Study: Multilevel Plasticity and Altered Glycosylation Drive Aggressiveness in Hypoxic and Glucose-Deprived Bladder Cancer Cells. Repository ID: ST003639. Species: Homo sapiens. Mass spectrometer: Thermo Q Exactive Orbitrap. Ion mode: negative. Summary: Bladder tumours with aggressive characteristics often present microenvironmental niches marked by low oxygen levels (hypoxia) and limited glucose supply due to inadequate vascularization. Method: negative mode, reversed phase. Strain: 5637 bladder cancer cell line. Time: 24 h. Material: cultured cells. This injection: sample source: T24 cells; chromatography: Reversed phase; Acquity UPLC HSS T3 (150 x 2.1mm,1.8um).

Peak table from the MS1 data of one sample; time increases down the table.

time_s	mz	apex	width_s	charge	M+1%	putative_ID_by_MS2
702	309.175	2.5e6	9	1	16
702	351.186	6.7e5	17	1	18
702	251.096	5.9e5	16	1	10
705	311.170	4.3e6	37	1	19	C17H27O3S-
707	218.965	8.9e5	73	-	-
708	144.991	4.5e6	16	-	-
711	134.894	1.4e7	22	-	-
711	158.975	3.7e6	46	-	-
713	297.154	8.0e5	29	1	24
715	265.149	5.6e6	24	1	13
717	353.202	8.5e5	21	1	16
719	325.185	6.7e6	20	1	19	C18H29O3S-
719	293.180	4.3e6	18	1	15
722	144.991	4.6e6	8	-	-
724	160.911	1.5e6	31	-	-
725	175.873	2.8e6	24	-	-
740	339.201	4.7e6	22	1	21
741	283.265	1.7e7	7	1	20
741	134.894	1.1e7	16	-	-
741	141.923	6.0e6	16	-	-
741	146.965	5.9e6	16	-	-
741	144.991	5.1e6	10	-	-
741	139.006	2.4e6	31	-	-
741	199.058	1.8e6	220	1	5
741	337.207	8.5e5	21	1	19
746	79.956	5.9e6	7	-	-
746	144.991	5.5e6	5	-	-
746	175.873	5.2e6	16	-	-
749	228.994	1.2e6	224	-	-
750	134.894	7.1e6	13	-	-
750	146.965	4.1e6	8	-	-
750	178.880	1.8e6	42	-	-
750	309.281	6.4e5	8	1	21
751	146.010	1.0e7	13	-	-
751	144.991	5.6e6	13	-	-
751	599.503	1.3e6	18	1	37
753	175.873	7.1e6	8	-	-
759	79.956	7.4e6	14	-	-
759	135.944	3.9e6	12	-	-
759	145.897	2.2e6	30	-	-
763	146.010	1.0e7	22	-	-
763	79.956	9.0e6	12	-	-
763	144.991	5.9e6	8	1	3
763	118.015	4.9e6	16	-	-
766	160.911	1.7e6	69	-	-
766	485.284	1.2e6	29	1	31
766	176.881	6.3e5	33	-	-
767	134.894	6.4e6	16	-	-
767	146.965	3.5e6	20	-	-
771	288.811	6.9e5	35	-	-
772	143.901	2.3e7	43	-	-
772	79.956	1.1e7	20	-	-
772	175.873	8.7e6	21	-	-
772	135.944	7.3e6	16	1	3
772	145.897	3.1e6	16	-	-
772	256.839	2.5e6	35	-	-
772	95.916	2.0e6	34	-	-
772	177.869	1.7e6	34	-	-
774	144.991	6.4e6	8	-	-
775	169.904	8.3e5	85	-	-
777	224.866	1.1e7	39	-	-
777	226.862	2.1e6	39	-	-
777	112.936	8.9e5	58	-	-
779	134.894	6.0e6	7	-	-
779	118.015	4.7e6	60	-	-
780	144.991	6.7e6	8	-	-
781	144.909	1.8e6	39	-	-
784	491.720	1.2e6	35	2	49
787	146.010	9.4e6	7	-	-
788	79.956	6.9e6	8	-	-
792	144.991	7.4e6	12	-	-
792	111.929	1.8e6	55	-	-
792	192.894	1.4e6	46	-	-
795	178.880	1.5e6	48	-	-
796	146.010	9.5e6	21	-	-
800	134.894	6.2e6	15	-	-
800	146.965	4.6e6	24	-	-
802	135.944	4.2e6	11	-	-
802	158.911	2.0e6	114	-	-
808	146.965	4.8e6	7	-	-
809	144.991	8.1e6	15	-	-
812	146.908	1.0e6	112	-	-
814	134.894	5.7e6	9	-	-
814	146.965	4.7e6	9	-	-
818	146.010	9.2e6	9	-	-
818	141.923	4.4e6	19	1	1
818	135.944	4.2e6	9	-	-
818	886.557	8.3e5	148	-	-
822	134.894	5.5e6	9	-	-
824	146.965	4.6e6	9	-	-
830	146.010	9.4e6	16	-	-
830	144.991	8.9e6	25	1	3
830	83.024	7.2e5	229	-	-
832	141.923	4.4e6	7	-	-
833	134.894	5.3e6	7	-	-
834	146.965	4.6e6	7	-	-
834	135.944	4.4e6	7	-	-
834	160.911	1.8e6	17	-	-
838	134.894	5.7e6	5	-	-
840	118.015	4.5e6	60	-	-
840	125.928	2.6e6	60	-	-
840	146.908	1.2e6	20	-	-
840	123.030	1.0e6	229	-	-
841	146.010	9.1e6	11	-	-
844	134.894	6.1e6	5	-	-
845	146.965	4.9e6	12	-	-
845	141.923	4.5e6	23	-	-
845	160.911	1.8e6	15	-	-
850	146.908	1.2e6	17	-	-
853	158.911	1.9e6	5	-	-
856	885.553	1.6e6	148	-	-	PI 38:4, C47H83O13P [M-H]-
858	143.901	2.7e6	72	-	-
858	158.975	2.1e6	11	-	-
861	146.908	1.4e6	17	-	-
864	146.010	8.8e6	16	-	-
865	148.906	5.9e5	44	-	-
868	135.944	4.9e6	36	-	-
870	160.911	1.8e6	20	-	-
872	134.894	5.6e6	33	-	-
872	146.965	4.9e6	13	-	-
878	158.911	2.1e6	21	-	-
880	146.010	9.0e6	20	-	-
880	144.991	5.6e6	8	-	-
880	146.965	4.6e6	13	-	-
880	141.923	4.2e6	13	-	-
880	160.911	1.9e6	16	-	-
880	118.004	1.6e6	69	-	-
881	146.908	1.3e6	11	-	-
885	158.911	1.9e6	5	-	-
886	144.991	5.6e6	8	-	-
889	857.522	1.6e6	51	1	52
890	146.908	1.2e6	5	-	-
896	146.908	1.4e6	11	-	-
898	804.579	9.9e5	187	-	-	PC 34:1, C42H82NO8P [M+HCOO]-
900	160.911	1.8e6	12	-	-
902	146.965	4.6e6	15	-	-
904	144.991	5.2e6	27	-	-
904	141.923	4.1e6	27	-	-
905	146.010	8.7e6	33	-	-
905	118.015	4.3e6	34	-	-
905	135.944	3.7e6	23	-	-
905	158.911	2.0e6	43	-	-
905	465.306	8.9e5	35	1	31
913	146.908	1.5e6	24	-	-
914	146.965	9.1e6	12	-	-
917	115.920	4.9e6	84	-	-
917	158.975	3.0e6	60	-	-
917	125.928	2.7e6	32	-	-
917	139.006	1.9e6	77	-	-
917	883.538	1.6e6	64	1	53	PI 38:5, C47H81O13P [M-H]-
917	124.991	7.8e5	179	-	-
917	172.039	7.0e5	201	-	-
917	169.834	7.0e5	20	-	-
918	134.894	1.2e7	12	-	-
918	136.891	4.0e6	11	-	-
918	132.899	6.5e5	20	-	-
920	146.965	1.1e7	13	-	-
920	154.036	8.7e5	36	-	-
921	144.991	4.0e6	14	-	-
925	143.901	1.9e6	9	-	-
925	601.518	1.1e6	11	-	-
930	112.985	8.7e7	4	1	2
930	248.961	2.8e7	4	-	-
930	146.908	2.7e7	4	-	-
930	148.906	1.2e7	4	-	-
930	114.935	6.2e6	4	-	-
930	129.975	4.0e6	5	-	-
930	116.934	3.3e6	5	-	-
930	214.833	8.4e5	4	-	-
930	212.835	7.7e5	4	-	-
931	174.956	1.3e8	5	1	3
931	158.978	3.1e7	5	1	2
931	242.944	2.9e7	5	1	4
931	304.915	2.5e7	5	1	6
931	288.937	1.4e7	4	1	14
931	372.903	1.1e7	5	1	7
931	440.890	1.1e7	4	1	7
931	123.901	9.3e6	5	-	-
931	146.961	8.7e6	6	1	2
931	508.878	6.3e6	4	1	9
931	155.874	4.9e6	5	-	-
931	356.925	4.8e6	4	1	16
931	125.899	4.4e6	5	1	13
931	178.880	4.3e6	6	-	-
931	570.848	4.0e6	4	-	-
931	502.861	3.5e6	5	-	-
931	159.979	3.4e6	6	1	13
931	424.913	3.3e6	4	-	-
931	576.866	3.2e6	4	-	-
931	178.949	3.0e6	5	-	-
931	157.872	2.8e6	5	-	-
931	272.960	2.7e6	4	-	-
931	109.051	2.4e6	7	-	-
931	455.866	2.4e6	5	-	-
931	130.983	2.2e6	5	-	-
931	638.836	2.2e6	4	-	-
931	492.901	2.0e6	4	-	-
931	486.883	1.8e6	4	-	-
931	180.879	1.8e6	6	-	-
931	554.871	1.6e6	4	-	-
